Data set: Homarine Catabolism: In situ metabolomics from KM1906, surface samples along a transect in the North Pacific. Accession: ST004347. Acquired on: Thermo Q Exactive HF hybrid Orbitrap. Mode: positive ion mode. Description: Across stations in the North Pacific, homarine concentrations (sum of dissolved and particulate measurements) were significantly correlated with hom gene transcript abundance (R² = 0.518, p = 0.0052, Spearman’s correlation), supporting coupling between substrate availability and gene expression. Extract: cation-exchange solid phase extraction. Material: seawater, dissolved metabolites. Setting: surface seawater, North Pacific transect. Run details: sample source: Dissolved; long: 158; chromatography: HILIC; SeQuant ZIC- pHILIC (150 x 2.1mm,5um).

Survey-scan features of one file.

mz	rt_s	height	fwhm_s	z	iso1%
128.107	487	1.7e4	9	-	-
130.123	487	1.6e4	35	-	-
265.177	488	7.5e4	106	-	-
227.272	489	1.5e4	14	-	-
159.077	490	2.1e4	25	-	-
202.922	491	1.8e4	39	-	-
278.203	491	1.5e4	10	-	-
71.050	492	1.7e4	18	-	-
252.025	493	1.7e4	94	-	-
190.050	494	6.7e4	22	-	-
206.140	494	4.3e4	186	-	-
188.027	494	3.0e4	17	-	-
168.158	494	2.1e4	51	-	-
212.165	494	1.8e4	35	-	-
60.058	495	3.1e4	49	-	-
126.053	495	2.7e4	52	-	-
185.092	495	2.2e4	22	-	-
168.066	495	2.1e4	24	-	-
185.165	495	2.1e4	89	-	-
96.033	496	1.7e4	28	-	-
88.022	496	1.6e4	15	-	-
222.113	497	3.6e4	22	-	-
163.050	497	3.4e4	20	-	-
340.042	497	1.6e4	8	-	-
422.870	498	1.6e4	44	-	-
354.994	498	1.6e4	4	-	-
169.122	499	1.8e4	10	-	-
178.123	500	2.2e4	42	-	-
151.097	500	1.6e4	62	-	-
155.118	500	1.6e4	14	-	-
155.107	500	1.5e4	7	-	-
186.197	501	2.5e4	111	-	-
73.040	501	1.9e4	38	-	-
106.066	501	1.7e4	10	-	-
291.069	501	1.6e4	12	-	-
71.069	501	1.5e4	26	-	-
162.113	502	6.0e4	20	-	-
307.123	502	2.9e4	13	-	-
199.018	502	2.7e4	18	-	-
129.102	502	2.2e4	47	-	-
122.072	502	2.0e4	10	-	-
209.013	502	1.9e4	48	-	-
105.034	502	1.8e4	19	-	-
396.395	502	1.8e4	23	-	-
84.081	502	1.7e4	48	-	-
134.097	502	1.5e4	4	-	-
102.067	502	1.5e4	7	-	-
142.080	503	3.5e4	19	-	-
167.922	503	2.5e4	20	-	-
275.175	503	1.8e4	7	-	-
156.038	503	1.8e4	12	-	-
125.082	503	1.7e4	35	-	-
313.176	503	1.5e4	11	-	-
228.143	503	1.5e4	17	-	-
158.137	503	1.5e4	27	-	-
258.118	504	2.9e4	19	-	-
97.051	504	1.7e4	19	-	-
107.050	504	1.6e4	40	-	-
144.081	504	1.6e4	60	-	-
152.057	506	4.4e4	24	-	-
216.096	506	3.8e4	15	-	-
154.057	507	5.1e4	23	-	-
156.051	507	3.8e4	16	-	-
138.028	507	3.6e4	22	-	-
165.924	507	2.5e4	16	-	-
158.096	507	1.8e4	22	-	-
140.082	507	1.8e4	61	-	-
169.122	507	1.7e4	28	-	-
136.062	507	1.6e4	38	-	-
170.118	507	1.5e4	6	-	-
103.087	508	4.8e4	180	-	-
144.063	508	3.0e4	22	-	-
229.031	508	2.7e4	23	-	-
335.987	508	2.3e4	17	-	-
276.128	508	1.9e4	16	-	-
113.033	508	1.8e4	20	-	-
207.049	509	4.0e4	22	-	-
337.983	509	3.9e4	17	-	-
164.092	509	2.4e4	21	-	-
179.064	509	1.8e4	57	-	-
230.065	510	2.1e4	27	-	-
196.081	510	2.0e4	89	-	-
229.199	510	1.6e4	8	-	-
147.973	510	1.5e4	14	-	-
73.077	511	5.1e4	205	-	-
153.077	511	1.7e4	25	-	-
132.066	511	1.5e4	22	-	-
193.010	511	4.9e4	19	-	-
148.097	511	3.5e4	30	-	-
106.075	511	1.7e4	96	-	-
126.128	511	1.6e4	8	-	-
430.025	511	1.5e4	12	-	-
139.050	512	6.6e4	25	-	-
218.063	512	2.7e4	19	-	-
133.105	512	1.5e4	18	-	-
236.149	513	5.1e4	15	-	-
142.080	513	2.6e4	14	-	-
145.097	513	1.6e4	16	-	-
199.127	514	1.9e4	24	-	-
147.081	514	1.8e4	20	-	-
